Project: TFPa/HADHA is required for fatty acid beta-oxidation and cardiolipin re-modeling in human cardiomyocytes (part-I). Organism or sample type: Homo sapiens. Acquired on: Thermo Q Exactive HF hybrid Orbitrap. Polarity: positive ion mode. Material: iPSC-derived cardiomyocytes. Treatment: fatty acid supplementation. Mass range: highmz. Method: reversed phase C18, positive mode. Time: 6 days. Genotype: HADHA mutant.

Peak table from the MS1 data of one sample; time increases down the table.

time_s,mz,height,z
199,1297.6288,6.1e5,1
200,1769.7320,1.4e7,1
200,1856.8301,8.6e6,1
200,1870.8453,2.4e6,1
200,1822.2975,1.3e6,1
200,1823.8032,8.9e5,1
200,1386.6201,8.7e5,2
200,1828.7989,8.1e5,2
200,1815.2866,7.3e5,1
200,1797.7141,5.1e5,1
200,1387.8140,4.6e5,1
201,1344.5810,8.0e7,2
201,1786.7587,6.6e7,2
201,1814.7811,5.9e6,1
201,1358.5874,3.9e6,2
201,1800.7677,3.0e6,2
201,1379.6113,9.7e5,2
201,1336.0626,5.9e5,2
201,1842.8198,5.3e5,1
201,1779.2568,5.3e5,2
201,1372.6011,5.0e5,2
201,1798.2141,4.6e5,-
201,1825.2803,4.3e5,1
201,1782.7339,4.2e5,-
201,1831.7911,3.9e5,1
201,1349.5297,5.4e6,2
201,1361.0756,1.0e6,2
202,1297.6280,4.5e5,1
251,1754.7671,4.0e7,1
251,1737.7406,2.3e7,1
251,1759.7180,2.2e7,1
251,1782.7937,1.1e7,1
251,1824.8421,6.7e6,1
251,1349.7424,3.5e6,1
251,1838.8579,2.5e6,1
251,1810.8273,6.6e5,1
251,1796.8000,4.7e5,1
251,1781.7758,4.3e5,-
252,1347.7360,8.7e6,1
252,1641.8986,7.3e5,1
253,1663.8789,5.1e5,1
253,1337.7324,2.7e6,1
254,1590.0231,4.6e5,1
254,1568.0411,4.6e5,1
256,1265.7367,4.0e5,1
257,1740.0441,5.6e5,1
257,1762.0251,4.1e5,1
260,1792.0742,1.4e6,1
260,1814.0557,7.1e5,-
260,1836.0387,4.6e5,1
260,1816.0613,4.3e5,-
261,1770.0926,7.8e5,-
261,1772.1002,4.9e5,1
261,1771.0962,8.3e5,-
261,1815.0582,7.7e5,-
261,1249.7405,1.3e7,1
261,1227.7585,2.5e6,1
269,1560.1042,5.5e5,1
274,1203.7375,7.2e5,1
275,1594.0548,4.2e5,1
275,1572.0735,6.4e5,1
276,1522.0790,1.1e6,1
276,1500.0976,3.6e6,1
276,1478.1152,2.3e6,1
276,1485.1374,2.1e6,1
276,1475.1007,6.2e5,2
276,1464.1174,4.3e5,2
277,1441.0730,4.4e5,-
277,1433.1047,1.0e7,1
277,1535.1602,6.2e5,1
278,1406.1433,8.5e7,1
278,1459.1208,2.0e7,1
278,1428.1239,1.4e7,1
278,1428.6255,3.4e6,1
278,1481.1035,2.1e6,1
278,1512.0984,1.5e6,1
278,1417.1332,1.1e6,2
278,1456.0972,1.1e6,1
278,1486.0765,9.9e5,1
278,1779.4080,6.9e5,2
278,1444.1194,6.0e5,2
278,1406.3455,4.8e5,1
278,1469.1018,4.8e5,-
278,1433.6025,4.6e5,1
278,1447.1196,7.5e5,1
278,1457.6071,5.4e5,2
278,1454.6119,5.0e5,2
278,1442.6088,4.6e5,1
278,1459.5991,4.2e5,1
279,1467.0929,7.1e5,1
279,1586.0995,6.8e5,1
279,1564.1217,5.2e5,1
279,1507.1193,4.9e5,1
279,1453.1300,4.5e5,1
280,1509.1414,8.9e5,1
280,1489.0791,5.7e5,1
280,1538.1153,4.6e5,1
280,1608.0818,3.7e5,1
281,1409.1060,6.0e5,1
282,1434.0504,5.2e5,1
283,1470.0871,4.6e5,1
283,1412.0705,7.3e6,1
283,1462.0859,1.8e6,1
283,1488.1014,1.3e6,1
283,1514.1116,1.0e6,1
283,1774.1254,7.9e5,1
283,1593.0979,7.7e5,1
283,1435.1229,6.4e5,1
283,1615.0744,5.3e5,1
283,1637.0610,4.6e5,1
283,1543.0811,4.3e5,1
285,1724.1076,2.1e6,1
285,1723.1033,1.2e6,-
285,1746.0901,7.1e5,1
285,1696.0749,6.9e5,1
285,1673.0885,1.9e6,1
286,1438.0840,4.7e5,1
287,1818.0817,4.8e5,1
288,1641.0875,9.0e5,1
288,1498.1216,4.9e5,1
288,1774.1217,2.1e7,1
288,1619.1090,5.5e6,1
288,1791.1468,3.5e6,1
288,1796.1014,3.3e6,1
288,1750.1212,2.6e6,1
288,1767.1491,4.3e5,1
288,1772.1029,3.8e5,1
288,1595.1056,3.8e5,-
289,1649.0834,1.2e6,1
289,1800.1265,6.0e5,1
289,1548.1364,5.1e5,1
291,1564.1317,1.6e8,1
291,1669.1245,1.4e7,1
291,1691.1059,1.8e6,1
291,1645.1262,1.7e6,1
291,1609.0654,1.4e6,1
291,1574.1498,1.0e6,1
291,1564.3690,9.1e5,1
291,1635.0859,4.6e5,1
291,1514.1152,7.2e7,1
291,1504.0733,6.6e6,1
291,1586.1113,3.1e6,1
291,1487.1536,2.9e6,1
291,1695.1378,1.6e6,1
291,1563.8904,1.1e6,1
291,1544.0874,9.5e5,1
291,1437.1324,7.2e5,1
291,1575.6222,6.4e5,1
291,1496.0747,5.5e5,1
291,1591.5953,4.7e5,1
291,1524.1379,4.6e5,-
291,1550.6140,4.1e5,2
292,1536.0970,1.8e6,1
292,1561.6101,3.6e5,1
292,1565.3162,7.8e5,-
292,1526.0451,5.8e5,1
293,1540.1305,4.8e7,1
293,1590.1457,4.3e7,1
293,1464.0988,1.6e7,1
293,1530.0871,4.4e6,1
293,1454.0564,2.7e6,1
293,1595.0964,1.7e6,-
293,1562.1127,1.7e6,1
293,1612.1305,1.3e6,1
293,1553.0700,1.2e6,1
293,1471.0366,7.4e5,1
293,1521.0860,6.2e5,1
293,1486.0786,5.7e5,-
293,1552.0592,5.3e5,-
293,1540.3565,4.3e5,-
293,1476.0349,4.1e5,-
293,1667.1004,4.0e5,1
293,1444.0157,3.7e5,1
293,1544.1353,1.5e6,-
293,1579.0876,6.4e5,1
293,1503.0550,6.4e5,-
294,1561.0617,4.8e5,-
294,1490.1156,3.1e7,1
294,1616.1620,1.5e7,1
294,1480.0722,2.5e6,1
294,1622.1259,1.1e6,1
294,1512.0931,8.6e5,1
294,1497.0455,5.6e5,1
294,1537.0735,3.7e5,-
295,1567.1496,7.6e7,1
295,1596.1184,3.7e6,1
295,1556.1029,2.1e6,1
295,1571.1007,1.9e6,1
295,1548.1008,1.9e6,1
295,1588.1318,1.8e6,1
295,1647.1372,1.4e6,1
295,1529.0640,1.2e6,-
295,1587.0763,7.0e5,-
295,1567.3864,5.2e5,-
295,1586.0761,3.9e5,-
295,1506.0907,7.4e6,1
295,1553.1342,9.0e5,-
295,1642.1790,5.5e5,1
295,1563.6235,5.3e5,1
296,1516.3614,1.3e6,1
296,1516.4266,4.1e5,1
297,1516.1326,1.7e8,1
297,1255.7886,3.2e6,1
297,1475.1522,2.4e6,1
297,1538.6178,1.2e6,1
297,1527.6189,1.2e6,1
297,1515.9027,1.1e6,1
297,1528.1393,8.9e5,2
297,1516.9515,7.6e5,-
297,1906.4065,4.7e5,1
297,1543.5906,4.4e5,1
297,1906.9034,4.2e5,1
297,1533.5888,3.7e5,2
297,1538.1131,7.9e6,1
297,1594.1740,2.8e6,-
297,1448.0717,5.6e5,1
297,1943.8923,3.8e5,1
298,1277.7700,1.1e6,1
298,1551.6191,5.4e5,1
298,1565.6268,4.5e5,-
298,1930.8953,3.8e5,2
299,1542.1465,4.0e7,1
299,1498.0841,3.3e6,1
299,1564.1299,3.2e6,1
299,1554.1376,5.4e5,-
299,1542.3724,3.8e5,1
299,1618.1850,1.6e6,1
299,1480.0350,1.2e6,1
299,1532.1038,1.1e6,1
299,1520.0525,7.6e5,1
299,1623.1413,7.2e5,1
299,1577.6388,5.1e5,1
299,1568.3947,5.1e5,1
299,1578.1481,4.5e5,2
299,1566.6378,4.1e5,-
299,1502.0162,4.0e5,1
299,1581.0995,3.7e5,1
299,1614.1373,3.7e5,1
300,1568.1631,5.6e7,1
300,1524.1001,9.2e6,1
300,1590.1444,4.4e6,1
300,1546.0745,2.3e6,1
300,1568.6106,5.1e5,1
300,1559.1269,5.0e5,-
300,1472.0658,4.9e5,1
300,1591.6484,4.1e5,-
300,1504.1313,1.5e6,1
301,1577.1566,4.0e5,-
301,1673.1617,5.3e5,1
302,1506.0501,1.1e6,1
302,1595.0764,3.9e5,1
303,1554.0493,2.4e6,1
303,1655.1116,1.5e6,1
303,1677.0945,5.2e5,1
304,1532.0720,9.9e6,1
304,1605.0931,4.3e5,-
304,1601.1553,3.6e5,1
304,1572.0925,2.0e6,1
304,1482.0533,1.4e6,1
304,1558.0838,9.4e5,1
305,1512.1154,7.6e5,-
305,1550.1383,1.5e7,1
305,1514.0593,1.2e6,1
306,1568.1633,1.4e7,1
306,1532.1130,3.8e6,1
306,1530.1541,1.6e6,1
306,1501.1046,1.4e6,1
306,1590.1496,7.3e5,1
306,1576.1675,4.7e6,1
306,1558.1392,1.6e6,-
306,1580.0809,1.1e6,1
306,1560.1386,8.6e5,-
306,1508.0827,5.5e5,-
306,1606.1097,5.1e5,1
306,1540.0932,5.0e5,1
306,1604.0878,4.5e5,-
307,1598.1336,9.7e5,1
307,1562.0683,5.1e5,1
308,1584.1722,1.6e6,1
308,1527.1230,1.4e6,1
308,1596.1904,1.2e6,-
308,1628.1092,1.2e6,1
308,1209.7829,6.5e5,1
308,1588.0847,5.2e5,1
308,1566.1295,5.1e5,-
308,1235.7987,4.4e5,1
308,1652.1104,4.2e5,1
309,1557.0900,1.3e6,-
309,1624.1609,4.0e5,1
309,1602.1850,1.8e6,1
309,1484.0667,6.6e5,1
309,1516.0671,4.8e5,1
310,1560.1744,1.9e6,1
310,1526.1499,1.0e6,1
311,1553.1703,2.9e6,1
311,1510.1561,1.7e6,1
312,1536.1747,3.1e6,1
312,1512.1670,8.9e5,-
312,1631.1111,5.0e5,1
312,1587.1940,4.7e5,-
312,1703.1314,9.1e5,1
312,1655.1110,7.6e5,1
312,1657.1422,5.3e5,1
313,1562.1872,2.4e6,1
313,1800.1337,1.1e6,1
314,1778.1525,2.8e6,1
314,1642.1590,9.9e5,1
314,1473.1712,7.7e5,1
314,1683.1791,4.8e5,1
314,1795.1808,3.8e5,1
314,1525.2036,7.7e6,1
314,1499.1903,3.2e6,1
314,1588.2023,2.2e6,1
314,1489.1665,5.5e5,1
314,1523.1909,5.3e5,1
314,1449.1656,5.3e5,1
314,1513.1735,4.7e5,-
314,1699.1738,3.9e5,1
315,1462.2038,1.1e7,1
315,1604.1981,2.9e6,1
315,1503.1798,7.2e5,1
315,1515.1832,1.5e7,1
315,1613.0989,9.0e6,1
315,1541.1984,6.6e6,1
315,1578.1825,6.5e6,1
315,1518.1097,3.8e6,-
315,1620.1865,2.5e6,1
315,1478.1070,1.6e6,1
315,1492.1103,1.4e6,1
315,1673.1557,7.0e5,1
315,1635.0790,6.7e5,1
315,1639.1136,6.6e5,-
315,1490.0587,5.1e5,1
315,1496.1142,3.9e5,1
315,1551.2210,3.8e5,-
316,1455.1260,2.1e7,1
316,1475.1797,9.9e5,1
316,1466.0600,9.1e5,1
316,1448.0478,3.2e7,1
316,1508.1042,2.0e7,1
316,1568.1614,9.4e6,1
316,1594.1773,6.6e6,1
316,1470.0250,1.1e6,1
316,1530.0803,8.3e5,1
317,1528.1683,3.0e6,1
317,1538.0630,6.5e5,1
317,1558.1084,6.0e5,1
317,1640.1172,5.5e5,1
317,1502.1586,5.0e5,-
317,1556.0891,3.8e5,1
317,1534.1198,1.1e7,1
317,1465.1673,1.0e7,1
317,1481.1513,2.9e6,1
317,1496.0350,7.6e5,1
318,1480.0644,1.5e6,1
318,1458.0895,4.3e7,1
318,1518.1459,3.8e7,1
318,1474.0620,3.0e7,1
318,1478.1521,3.7e6,1
318,1564.0900,3.4e6,1
318,1589.0926,6.0e5,-
319,1468.1316,1.4e8,1
319,1484.1046,7.3e7,1
319,1544.1613,1.7e7,1
319,1590.1079,4.1e6,1
319,1506.0809,3.0e6,1
319,1574.1276,1.6e6,1
319,1468.3452,1.2e6,1
319,1549.1209,6.8e5,1
319,1524.0640,6.7e5,1
319,1599.1388,6.0e5,-
319,1877.8481,4.2e5,1
319,1870.8640,5.3e5,-
320,1500.0777,4.0e7,1
320,1560.1355,5.7e6,1
320,1547.1717,3.1e6,1
320,1615.1137,2.3e6,1
320,1504.1636,1.7e6,1
320,1586.1535,1.3e6,1
321,1494.1467,9.5e7,1
321,1526.0888,3.2e6,1
321,1434.0872,5.2e5,1
321,1596.1914,2.3e6,1
321,1532.0929,2.1e6,1
321,1516.1319,1.0e6,1
322,1510.1208,6.3e7,1
322,1451.0666,8.2e5,-
322,1491.1921,7.6e5,1
322,1625.1570,9.2e5,1
323,1536.1323,8.1e6,1
323,1542.1440,5.6e6,1
323,1531.1604,1.4e6,2
323,1540.1604,8.4e5,-
323,1547.6259,7.5e5,-
323,1921.9220,6.1e5,1
323,1922.4334,5.9e5,-
323,1520.6628,5.2e5,-
323,1542.6428,5.0e5,-
323,1896.9248,4.0e5,-
323,1520.1641,7.3e8,1
